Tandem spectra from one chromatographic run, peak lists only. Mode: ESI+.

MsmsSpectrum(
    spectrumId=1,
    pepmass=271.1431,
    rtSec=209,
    mz=np.array([97.991, 98.988, 120.932, 130.063, 133.017, 134.941, 137.983, 142.017, 149.981, 158.928, 170.046, 171.109, 173.932, 176.899, 177.040, 178.909, 191.885, 191.940, 193.042, 194.909, 194.957, 199.935, 210.934, 215.078, 215.131, 216.944, 225.855, 226.954, 230.935, 239.930, 240.940, 243.110, 247.157, 251.059, 258.908, 266.960]),
    intensity=np.array([54, 62, 76, 41, 44, 46, 42, 61, 54, 52, 49, 46, 64, 56, 45, 54, 61, 65, 48, 50, 57, 78, 48, 52, 52, 46, 47, 52, 100, 55, 46, 45, 52, 50, 65, 57])
)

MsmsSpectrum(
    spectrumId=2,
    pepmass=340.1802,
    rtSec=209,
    mz=np.array([112.117, 124.080, 133.086, 134.938, 146.092, 170.069, 177.109, 185.125, 186.925, 201.918, 203.920, 212.924, 214.924, 234.904, 240.097, 242.902, 242.948, 248.872, 253.911, 256.028, 260.907, 261.914, 261.979, 268.125, 272.888, 273.105, 274.930, 282.910, 290.906, 299.871, 299.922, 309.052, 312.370, 314.146, 330.383, 332.855]),
    intensity=np.array([42, 30, 100, 36, 36, 34, 33, 30, 30, 35, 43, 32, 34, 36, 41, 39, 37, 45, 32, 31, 39, 30, 32, 31, 35, 35, 35, 39, 33, 35, 30, 32, 31, 37, 34, 33])
)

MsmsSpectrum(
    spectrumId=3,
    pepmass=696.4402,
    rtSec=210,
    mz=np.array([120.078, 133.085, 135.107, 177.111, 178.126, 179.130, 185.168, 198.132, 207.119, 216.145, 221.145, 222.134, 223.153, 226.133, 231.176, 242.186, 284.132, 285.154, 286.197, 316.153, 348.833, 353.209, 356.123, 371.200, 457.264, 463.541, 483.824, 510.428, 517.779, 544.271, 545.823, 564.462, 568.284, 611.136, 620.748, 687.283]),
    intensity=np.array([15, 100, 14, 67, 18, 12, 17, 13, 17, 14, 27, 14, 13, 17, 13, 13, 15, 13, 13, 13, 17, 13, 15, 13, 13, 19, 15, 20, 14, 14, 16, 15, 14, 13, 13, 13])
)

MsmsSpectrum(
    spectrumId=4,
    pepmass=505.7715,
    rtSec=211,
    mz=np.array([159.076, 183.159, 187.072, 233.158, 255.147, 272.161, 282.157, 300.154, 301.137, 302.103, 303.955, 313.801, 340.197, 352.878, 361.177, 363.169, 374.070, 375.897, 381.742, 381.871, 383.849, 384.239, 398.773, 401.208, 404.233, 406.115, 407.175, 407.653, 414.938, 419.813, 422.230, 441.799, 457.740, 460.696, 467.689, 474.579]),
    intensity=np.array([54, 36, 47, 35, 94, 75, 38, 100, 34, 37, 36, 33, 34, 54, 35, 34, 37, 36, 44, 44, 39, 40, 38, 36, 36, 42, 38, 38, 39, 41, 36, 43, 34, 35, 35, 39])
)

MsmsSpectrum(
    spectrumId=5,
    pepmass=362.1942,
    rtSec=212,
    mz=np.array([111.067, 129.107, 132.082, 133.088, 152.143, 162.938, 178.104, 217.100, 224.889, 230.931, 233.896, 240.140, 243.138, 249.925, 251.942, 258.956, 274.900, 283.168, 300.889, 301.904, 302.887, 302.905, 313.223, 320.903, 323.227, 323.879, 324.104, 327.139, 336.090, 336.890, 337.157, 338.912, 339.679, 341.232, 342.148, 362.198]),
    intensity=np.array([61, 100, 53, 73, 58, 57, 53, 86, 61, 52, 54, 55, 52, 56, 57, 69, 52, 57, 80, 52, 51, 66, 58, 85, 55, 53, 55, 57, 57, 55, 60, 87, 61, 51, 56, 97])
)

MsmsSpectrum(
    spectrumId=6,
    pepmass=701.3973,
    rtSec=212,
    mz=np.array([113.057, 118.089, 136.071, 159.117, 176.059, 201.088, 215.137, 226.112, 231.104, 235.118, 247.120, 297.117, 330.101, 355.064, 361.124, 375.226, 389.873, 416.240, 499.205, 505.257, 529.630, 553.223, 565.829, 572.786, 575.232, 588.043, 594.809, 604.625, 608.855, 617.722, 644.013, 661.290, 662.283, 679.267, 689.314, 701.398]),
    intensity=np.array([23, 24, 23, 26, 20, 22, 20, 23, 27, 20, 20, 19, 23, 24, 25, 20, 24, 22, 24, 20, 26, 24, 24, 20, 21, 21, 24, 21, 40, 24, 47, 26, 20, 24, 21, 100])
)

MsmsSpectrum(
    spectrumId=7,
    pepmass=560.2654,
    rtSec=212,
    mz=np.array([119.090, 130.067, 217.117, 231.180, 243.133, 251.156, 298.189, 304.147, 344.232, 388.898, 390.711, 390.738, 418.668, 422.742, 433.833, 442.184, 445.215, 450.792, 461.760, 463.802, 470.694, 473.228, 474.705, 498.488, 500.732, 501.248, 502.929, 510.728, 514.290, 523.774, 523.993, 526.565, 531.895, 536.762, 543.274, 548.812]),
    intensity=np.array([38, 37, 67, 40, 36, 60, 41, 63, 35, 52, 36, 40, 35, 42, 37, 35, 40, 44, 46, 46, 38, 37, 44, 100, 41, 37, 40, 96, 56, 43, 40, 38, 42, 42, 41, 41])
)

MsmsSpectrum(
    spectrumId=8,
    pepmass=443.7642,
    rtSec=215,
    mz=np.array([129.101, 136.076, 157.132, 159.093, 166.087, 171.079, 185.128, 186.093, 186.127, 199.094, 240.152, 260.159, 278.190, 294.157, 300.171, 302.174, 322.190, 339.653, 343.192, 344.889, 355.387, 358.184, 367.113, 367.879, 368.858, 391.175, 391.667, 392.132, 393.153, 396.887, 400.165, 409.178, 410.188, 414.699, 423.773, 431.234]),
    intensity=np.array([46, 23, 100, 42, 21, 22, 24, 27, 22, 22, 21, 22, 22, 21, 22, 22, 25, 28, 25, 23, 22, 26, 24, 24, 26, 24, 23, 24, 23, 23, 24, 24, 22, 25, 25, 24])
)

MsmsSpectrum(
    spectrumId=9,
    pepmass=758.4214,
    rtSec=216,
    mz=np.array([132.075, 187.109, 215.140, 288.157, 300.150, 344.184, 345.259, 357.141, 357.216, 401.239, 402.250, 493.224, 500.307, 506.327, 529.533, 549.853, 558.238, 565.318, 565.792, 595.770, 598.275, 607.967, 614.308, 624.850, 642.691, 647.377, 650.688, 660.476, 665.371, 666.376, 676.790, 703.505, 724.050, 740.307, 755.837, 756.439]),
    intensity=np.array([8, 100, 16, 40, 10, 8, 9, 9, 10, 11, 14, 9, 8, 11, 14, 8, 9, 12, 10, 11, 9, 14, 8, 9, 12, 9, 8, 11, 14, 9, 11, 15, 9, 8, 10, 10])
)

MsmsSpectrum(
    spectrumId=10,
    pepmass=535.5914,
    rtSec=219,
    mz=np.array([110.074, 120.078, 136.073, 147.114, 157.062, 164.075, 166.065, 166.093, 183.081, 183.122, 198.085, 200.053, 235.120, 283.146, 287.143, 354.169, 370.197, 380.829, 430.218, 436.212, 439.890, 446.716, 447.254, 451.528, 456.145, 462.291, 465.036, 478.908, 479.234, 480.926, 489.727, 490.228, 493.892, 494.826, 512.814, 516.247]),
    intensity=np.array([31, 48, 100, 48, 35, 31, 34, 35, 31, 36, 31, 32, 72, 57, 31, 33, 34, 37, 34, 33, 37, 31, 32, 35, 38, 34, 32, 54, 31, 31, 64, 32, 34, 49, 32, 32])
)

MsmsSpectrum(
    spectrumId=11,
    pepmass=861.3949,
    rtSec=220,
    mz=np.array([187.099, 204.093, 217.114, 301.171, 398.213, 453.247, 475.208, 505.242, 529.254, 567.303, 633.286, 643.433, 653.595, 656.544, 660.328, 725.159, 732.681, 740.730, 748.659, 766.991, 768.485, 776.633, 784.378, 788.195, 791.462, 798.892, 800.915, 801.921, 809.808, 815.311, 823.092, 851.935, 858.413, 858.533, 859.404, 861.396]),
    intensity=np.array([12, 14, 11, 10, 17, 14, 11, 14, 11, 14, 17, 25, 15, 14, 12, 13, 12, 12, 12, 18, 13, 11, 14, 15, 10, 13, 12, 17, 13, 13, 19, 17, 12, 15, 11, 100])
)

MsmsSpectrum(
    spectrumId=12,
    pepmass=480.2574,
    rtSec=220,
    mz=np.array([104.067, 112.090, 159.097, 196.107, 218.086, 276.159, 303.140, 337.665, 349.670, 351.119, 352.863, 357.152, 369.427, 370.871, 374.382, 384.867, 396.832, 400.866, 412.178, 412.683, 418.851, 419.956, 424.823, 428.993, 431.688, 433.659, 436.715, 438.976, 447.751, 448.240, 450.253, 458.232, 458.739, 459.233, 470.249, 480.256]),
    intensity=np.array([13, 13, 15, 17, 14, 13, 16, 13, 15, 15, 14, 13, 13, 13, 18, 13, 13, 20, 14, 14, 13, 14, 14, 14, 14, 14, 16, 19, 16, 16, 16, 40, 25, 22, 14, 100])
)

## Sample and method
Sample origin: Homo sapiens
Mass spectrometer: maXis
Preparation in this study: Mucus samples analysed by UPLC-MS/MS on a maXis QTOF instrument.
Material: sinus mucus
Project: CF sinusitis samples
MassIVE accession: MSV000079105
